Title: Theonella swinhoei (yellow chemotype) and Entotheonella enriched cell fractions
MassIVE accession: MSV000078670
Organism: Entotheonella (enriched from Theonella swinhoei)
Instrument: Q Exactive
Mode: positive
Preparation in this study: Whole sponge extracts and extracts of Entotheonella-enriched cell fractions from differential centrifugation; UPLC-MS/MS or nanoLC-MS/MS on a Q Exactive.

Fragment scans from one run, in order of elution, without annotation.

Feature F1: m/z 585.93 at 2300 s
175.133:3  256.263:100  257.267:17  304.261:34  305.264:8  313.273:3

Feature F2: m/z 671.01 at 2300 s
149.023:24  157.122:15  175.133:36  176.136:4  195.084:18  227.201:21  233.175:15  256.263:9  283.262:8  285.009:6  299.061:6  313.273:5  355.070:6  358.195:5  359.028:4  389.160:9  416.147:12  429.233:100  505.334:4  552.408:5  563.376:4  621.419:4

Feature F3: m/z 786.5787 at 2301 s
171.138:31  173.117:5  175.133:100  176.136:11  199.169:10  227.201:42  228.204:8  233.175:48  256.263:12  278.245:21  291.216:10  309.227:6  313.273:22  353.265:12  354.209:6  367.269:5  447.289:7  505.334:5  563.375:7  621.418:8  679.456:8  737.499:7

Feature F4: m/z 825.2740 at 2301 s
171.138:36  173.117:6  175.133:100  176.136:10  227.200:49  233.175:48  234.178:7  256.263:11  288.287:15  291.217:9  299.062:7  304.261:6  307.262:7  313.274:8  353.265:21  354.208:8  367.271:7  441.215:6  497.276:28  563.375:8  737.498:9  795.542:8

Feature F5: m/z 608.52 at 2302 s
133.086:5  157.122:16  171.138:22  174.992:26  175.133:33  176.989:4  227.200:32  228.204:5  233.175:15  247.242:4  251.001:5  256.264:8  284.294:5  285.010:6  309.278:94  310.282:22  353.266:100  354.269:22  355.070:5  447.293:5  505.332:5  563.379:7

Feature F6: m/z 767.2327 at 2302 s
159.138:10  171.138:49  175.133:100  176.136:11  199.169:21  227.200:73  228.204:11  233.175:46  256.263:69  257.267:15  282.279:12  291.215:10  313.274:15  353.265:11  354.209:9  437.193:16  447.291:10  563.376:10  679.463:9  737.503:14  748.631:18  749.633:10

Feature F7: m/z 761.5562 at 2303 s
157.122:49  175.133:100  227.200:27  233.174:28  256.263:47  282.279:10  299.061:18  313.203:16  313.273:40  314.277:8  328.183:13  329.176:22  347.188:17  353.265:25  354.207:18  355.068:8  407.814:9  425.829:10  481.323:9  481.816:27  592.442:15  621.421:9

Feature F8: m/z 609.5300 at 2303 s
133.086:5  157.122:13  171.138:22  174.992:28  175.133:32  176.989:6  227.200:33  233.174:12  239.094:6  247.242:6  251.000:5  256.263:9  282.278:5  284.294:5  285.009:12  299.061:6  309.278:100  310.282:26  320.255:6  353.266:92  354.269:24  355.070:12

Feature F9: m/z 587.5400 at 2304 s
256.263:100  257.267:21  304.261:22  305.264:6

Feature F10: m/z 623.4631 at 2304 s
175.133:100  176.136:10  179.107:10  233.175:49  247.242:35  256.263:28  265.252:31  282.279:71  291.217:10  292.224:9  293.206:9  294.239:8  325.272:13  353.264:9  354.209:8  357.261:9  367.281:19  369.298:30  447.293:11  505.332:11  563.374:14  621.413:33

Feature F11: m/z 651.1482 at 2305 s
149.023:14  157.122:10  171.138:53  175.133:23  199.169:10  227.200:72  228.204:8  233.174:9  256.263:11  309.278:26  313.273:9  320.256:100  321.260:22  323.166:7  335.191:7  341.178:6  353.210:6  353.265:6  354.209:10  369.298:32  370.302:8  371.219:6

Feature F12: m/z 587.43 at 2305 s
256.263:100  257.267:20  304.261:24  305.264:7

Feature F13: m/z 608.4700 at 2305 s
133.086:5  157.122:12  171.138:18  174.992:20  175.133:25  176.989:4  227.200:20  233.174:10  247.242:4  251.000:4  256.263:6  282.278:5  285.010:4  309.279:100  310.282:21  325.271:4  353.266:75  354.269:17  355.069:4  447.292:4  505.334:4  563.376:4

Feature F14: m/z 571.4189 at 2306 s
175.133:50  227.200:16  233.174:22  256.263:100  257.266:20  282.279:9  284.294:16  292.225:14  301.254:4  304.260:8  309.227:4  311.292:3  312.297:12  313.273:3  318.240:11  356.180:4  368.352:20  369.355:47  370.358:5  563.376:8  569.317:7  569.392:3

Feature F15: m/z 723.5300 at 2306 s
150.027:15  157.122:24  167.034:42  171.138:68  175.133:58  199.169:13  227.201:100  228.204:15  233.174:20  256.264:13  282.279:10  309.278:10  313.273:11  335.191:29  353.206:12  354.208:47  441.372:18  484.472:11  588.447:10  592.439:27  704.604:21  705.604:13

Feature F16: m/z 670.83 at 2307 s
149.023:64  157.122:39  159.138:9  175.133:99  176.137:11  195.084:21  227.200:57  233.175:38  256.263:20  282.279:11  283.263:26  285.009:20  299.061:18  313.274:10  355.070:20  359.027:14  389.161:12  416.146:14  429.233:100  505.334:9  552.408:11  621.416:10

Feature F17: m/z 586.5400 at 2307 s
175.133:2  256.263:100  257.267:20  258.270:2  304.261:34  305.264:8  313.273:2

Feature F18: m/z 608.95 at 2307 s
133.086:5  157.122:10  171.138:18  174.992:25  175.133:28  176.989:5  227.200:23  233.175:9  239.094:5  247.242:4  256.263:6  265.252:4  282.278:4  285.009:9  299.061:5  309.278:100  310.282:25  329.171:5  353.266:56  354.269:14  355.070:9  505.332:4

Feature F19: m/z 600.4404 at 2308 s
175.133:21  176.136:3  233.175:8  256.263:13  257.266:3  291.216:2  318.239:4  320.256:100  321.259:16

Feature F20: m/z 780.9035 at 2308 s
175.133:100  176.137:6  211.969:6  233.174:30  247.242:14  256.262:7  282.278:13  285.010:5  299.062:7  309.228:4  313.273:19  320.254:5  329.177:4  353.213:7  353.265:7  354.210:14  355.068:5  359.028:5  497.276:6  505.330:4  592.442:10  737.500:13

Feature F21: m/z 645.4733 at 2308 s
135.117:15  149.023:53  157.122:44  175.133:100  177.164:13  233.175:31  245.226:14  247.242:13  256.264:21  264.065:14  265.252:13  282.279:36  304.261:30  307.263:14  313.274:48  320.257:22  338.235:13  362.141:13  365.264:90  366.269:19  563.375:13  621.417:18

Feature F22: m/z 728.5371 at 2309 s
157.122:21  171.005:10  175.133:48  189.016:16  233.175:22  256.263:14  282.279:6  301.141:100  302.144:16  307.109:9  308.740:14  309.239:6  313.274:8  320.255:7  353.211:5  354.208:11  359.028:10  362.302:15  363.172:17  399.250:50  400.254:12  505.333:5

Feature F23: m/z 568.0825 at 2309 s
121.102:3  123.117:7  135.117:3  149.132:3  157.086:4  175.133:3  227.201:4  247.242:4  248.245:6  249.248:3  256.263:8  265.252:3  266.255:4  267.259:3  282.279:6  283.283:7  284.295:100  285.298:40  286.301:5  311.294:9  368.352:37  369.355:9

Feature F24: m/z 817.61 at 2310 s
175.133:35  177.164:4  233.175:14  247.242:17  256.263:100  257.266:10  265.252:17  282.279:39  283.284:6  285.009:3  291.216:4  304.261:10  305.264:5  313.274:5  353.266:5  447.292:3  485.345:3  505.332:4  621.416:4  679.460:5  737.503:4  795.539:5

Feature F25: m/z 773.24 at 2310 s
175.133:100  176.136:11  233.175:48  256.263:16  282.280:9  291.215:10  299.061:18  301.141:24  307.263:10  313.273:22  320.255:17  350.258:15  353.266:23  389.251:14  399.250:11  447.293:17  505.335:20  563.377:22  589.391:13  621.418:22  679.461:22  737.501:25

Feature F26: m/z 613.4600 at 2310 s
128.107:12  135.117:37  137.132:8  139.112:11  142.122:10  149.132:27  151.148:8  153.127:8  163.148:22  165.163:8  175.133:25  177.164:12  191.180:10  247.242:68  248.246:15  263.237:9  265.253:57  266.256:12  282.279:100  283.282:22  284.293:10  313.273:24

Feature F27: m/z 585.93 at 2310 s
175.133:3  227.201:3  256.263:100  257.267:16  304.261:69  305.264:18  306.273:3  313.274:2

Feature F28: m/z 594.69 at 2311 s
175.133:100  227.201:14  233.175:49  239.094:28  245.226:18  247.242:35  256.263:24  263.237:23  265.253:24  282.279:66  285.009:98  286.010:26  287.007:19  299.061:76  300.061:15  309.278:18  310.281:35  313.274:58  344.975:15  355.069:70  356.069:25  357.069:16

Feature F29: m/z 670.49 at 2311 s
149.023:52  157.122:40  159.138:9  175.133:100  176.136:10  227.200:47  233.175:37  256.263:11  282.279:11  283.262:24  285.009:16  291.215:8  299.061:20  313.273:11  355.069:19  359.028:18  360.029:11  361.025:10  447.291:11  505.333:9  563.377:9  621.417:10

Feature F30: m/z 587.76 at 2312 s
149.024:3  175.133:5  256.263:100  257.267:21  304.261:75  305.264:22  306.270:3  313.273:3

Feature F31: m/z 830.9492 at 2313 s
175.133:100  176.136:11  227.200:26  228.204:8  233.175:57  282.280:11  291.216:15  313.273:18  320.256:8  354.209:11  367.269:8  389.251:13  447.293:18  498.281:12  505.335:19  563.375:21  621.419:25  679.458:25  737.504:25  738.509:10  795.544:23  796.545:10

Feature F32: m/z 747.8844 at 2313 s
157.122:38  159.138:12  169.026:12  175.133:100  176.136:10  181.955:34  227.200:10  233.175:44  282.279:12  310.160:13  313.274:36  325.755:15  329.177:9  337.925:10  354.209:12  363.941:14  447.292:10  465.341:10  467.353:13  621.418:12  679.464:11  737.496:10

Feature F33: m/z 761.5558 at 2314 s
157.122:33  175.133:100  227.200:31  233.175:29  282.279:14  299.060:13  304.261:17  313.204:24  313.273:50  314.277:12  328.181:23  329.177:34  331.214:12  347.189:17  353.265:19  354.209:19  355.070:12  425.826:17  481.317:15  481.817:21  592.438:16  737.500:14

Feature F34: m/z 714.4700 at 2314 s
157.122:12  175.133:36  212.049:12  226.065:14  227.200:19  233.174:13  240.081:20  254.096:16  308.141:16  310.159:81  311.164:27  313.273:100  314.278:21  329.177:94  330.180:20  347.188:43  353.266:11  354.209:26  355.213:17  385.199:13  403.214:14  593.445:17

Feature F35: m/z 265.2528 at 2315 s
55.055:26  57.071:36  67.055:47  69.071:93  71.086:33  81.071:80  83.086:89  93.070:27  95.086:100  97.102:82  98.984:19  107.086:27  109.102:62  111.117:31  121.101:47  123.117:24  135.117:46  149.132:25  164.984:27  207.031:20  247.243:19  265.253:33

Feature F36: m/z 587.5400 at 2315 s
149.023:4  175.133:4  256.263:63  257.266:13  304.261:100  305.264:27  306.270:4

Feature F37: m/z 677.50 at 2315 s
149.023:16  157.122:2  167.034:4  171.138:3  175.133:5  221.226:3  227.201:5  233.175:3  239.237:29  240.240:3  257.247:7  313.273:100  314.277:16  362.303:3  484.171:2

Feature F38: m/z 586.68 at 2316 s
149.023:3  175.133:4  227.201:3  256.263:44  257.267:8  304.261:100  305.264:22  306.271:5

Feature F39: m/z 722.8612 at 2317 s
157.122:20  167.034:32  171.138:64  172.142:7  175.133:40  199.169:16  227.201:100  228.204:14  233.174:12  282.279:9  301.252:14  309.278:8  313.273:10  335.191:25  353.206:10  354.209:38  367.180:7  484.472:13  588.444:10  592.438:21  704.602:25  705.606:12

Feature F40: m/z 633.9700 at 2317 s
157.122:3  171.138:3  175.133:8  227.200:5  233.174:3  304.261:51  305.265:10  353.266:100  354.269:21

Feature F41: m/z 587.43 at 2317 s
149.023:5  175.133:4  256.263:37  257.267:9  304.261:100  305.264:26  306.270:4  308.294:2

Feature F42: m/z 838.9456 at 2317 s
175.133:29  199.169:29  200.173:4  227.200:32  228.204:6  233.174:11  278.246:7  304.261:100  305.264:12  313.273:8  329.178:4  353.266:8  389.249:6  447.292:9  505.334:9  563.376:8  621.418:11  679.461:14  680.467:5  737.501:12  738.504:4  795.544:12

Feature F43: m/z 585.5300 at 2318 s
175.133:2  227.201:2  256.263:22  257.267:2  304.261:100  305.264:22  306.271:3

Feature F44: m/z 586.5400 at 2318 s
175.132:3  227.201:3  256.263:27  257.267:5  304.261:100  305.264:23  306.269:3

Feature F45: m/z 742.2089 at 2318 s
157.122:26  171.138:65  172.142:10  175.133:68  199.169:13  227.201:100  228.204:21  233.175:16  285.010:10  299.062:35  300.062:13  301.140:14  313.273:20  320.256:11  353.266:18  354.209:24  355.069:11  355.216:10  359.029:18  413.265:17  592.436:14  593.440:13

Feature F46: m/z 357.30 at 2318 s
76.076:4  81.071:11  83.086:12  85.102:8  90.056:4  95.086:17  97.102:12  101.060:27  109.102:12  111.044:50  111.117:7  112.048:4  121.101:7  123.117:6  129.055:100  130.058:8  135.117:6  147.065:22  149.133:4  238.024:5  247.242:5  320.256:22

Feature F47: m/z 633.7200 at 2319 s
157.122:2  171.138:4  175.133:7  227.200:4  233.175:2  304.261:53  305.264:9  353.266:100  354.269:18

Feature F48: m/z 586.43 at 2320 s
175.133:2  256.263:13  257.267:2  304.261:100  305.264:22  306.268:3

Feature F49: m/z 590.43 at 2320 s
128.107:3  142.123:2  149.023:5  157.122:4  171.138:7  175.133:10  227.200:10  233.174:3  247.242:3  282.279:3  308.092:3  308.295:7  308.740:2  309.203:14  309.279:4  310.208:2  310.310:100  311.314:16  353.211:2

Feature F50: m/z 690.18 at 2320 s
149.023:31  157.122:38  175.133:100  176.136:10  233.175:44  239.237:12  282.279:10  301.141:11  313.273:49  320.256:40  321.259:14  327.289:19  335.191:40  336.194:10  349.169:13  371.167:21  373.165:9  405.214:10  409.162:13  411.249:14  453.300:10  679.462:11

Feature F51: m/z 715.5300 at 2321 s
157.122:9  175.133:19  212.050:11  226.065:15  227.201:18  233.175:11  240.081:19  254.096:13  268.111:12  308.142:21  310.159:75  311.164:30  313.273:100  314.277:24  329.177:89  330.179:19  347.187:37  348.190:8  353.266:9  402.206:9  403.212:12  447.291:8

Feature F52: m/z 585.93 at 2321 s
256.263:12  304.261:100  305.264:21  306.268:3

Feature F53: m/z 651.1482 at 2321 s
157.122:10  171.138:57  172.141:4  175.133:25  199.169:10  227.201:75  228.204:8  233.175:10  282.279:5  309.278:10  313.274:7  320.256:100  321.260:21  322.166:5  323.166:7  335.191:7  341.177:7  353.210:6  353.267:5  354.209:7  371.177:9  372.176:9

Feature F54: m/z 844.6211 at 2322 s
175.133:12  177.164:6  184.169:3  191.179:6  195.174:2  198.185:3  212.201:2  226.216:3  233.175:6  247.242:45  248.245:10  265.252:38  266.256:8  282.279:100  283.282:21  284.286:2  353.212:8  354.210:7  562.411:7  563.415:5  564.411:3

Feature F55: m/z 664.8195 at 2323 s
157.122:4  175.133:10  233.175:3  282.278:5  304.261:3  313.273:8  314.278:3  320.256:3  328.183:3  329.177:3  335.196:4  336.199:4  352.195:5  353.213:10  354.209:100  355.212:22  359.027:8  383.203:3  402.216:4  405.214:3  592.439:33  593.441:17

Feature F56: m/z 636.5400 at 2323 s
157.122:7  171.138:4  175.133:14  227.200:7  233.174:6  282.279:2  304.261:54  305.264:16  320.255:11  321.258:2  337.023:11  353.266:100  354.269:29  355.274:4  393.087:11  469.117:6  470.120:2  525.181:26  526.186:8  581.242:23  582.242:5

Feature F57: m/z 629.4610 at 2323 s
175.133:36  223.064:8  225.043:6  227.200:9  233.174:16  239.237:10  247.242:24  265.252:28  266.255:8  282.279:100  283.282:23  285.010:16  286.009:5  299.062:13  313.273:37  314.276:8  349.273:7  350.256:7  355.069:23  356.070:10  357.069:7  359.028:10

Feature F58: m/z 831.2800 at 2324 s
173.117:6  175.133:100  176.136:9  227.201:14  233.175:52  234.179:7  251.184:6  282.279:10  291.217:12  313.273:11  354.210:10  367.270:7  389.251:8  447.293:13  505.334:15  533.276:8  563.378:14  621.420:13  679.459:17  737.502:21  795.543:16  796.547:7

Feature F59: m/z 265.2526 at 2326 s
55.055:33  57.071:40  67.055:38  69.071:100  71.086:30  81.071:78  83.086:90  85.102:18  93.070:24  95.086:98  97.065:19  97.102:79  98.985:18  107.086:21  109.102:67  111.117:31  121.101:46  123.117:28  135.117:52  149.132:27  247.242:22  265.252:32

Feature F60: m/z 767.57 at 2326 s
159.138:2  171.138:82  172.141:9  175.133:17  176.136:2  227.200:100  228.204:15  233.174:9  282.279:2  313.274:3  353.266:6  354.208:3  437.192:4  485.344:19  486.347:6  592.441:2  748.629:3

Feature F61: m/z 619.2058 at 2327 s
173.117:4  175.133:100  176.136:11  233.175:42  234.178:3  245.226:11  251.185:6  263.236:12  280.264:11  282.276:7  291.216:12  304.261:7  309.227:6  310.309:6  320.256:23  322.238:3  336.251:14  339.285:6  367.268:4  447.291:8  505.333:7  563.376:8

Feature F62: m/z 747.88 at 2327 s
157.122:41  169.026:34  175.133:100  177.112:14  231.062:24  233.175:50  282.279:28  301.252:20  313.204:36  313.273:14  320.256:15  325.755:66  326.256:29  331.215:19  338.236:20  354.208:16  355.071:15  363.940:14  412.274:23  467.353:16  468.392:17  745.505:27

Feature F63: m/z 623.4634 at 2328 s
175.133:100  176.137:8  179.107:10  233.175:51  234.178:8  247.242:12  251.185:7  265.253:11  282.279:28  291.216:13  309.227:6  335.191:7  354.209:21  355.211:6  367.269:6  389.252:8  447.292:11  505.334:13  563.376:13  564.405:13  565.413:6  621.416:24
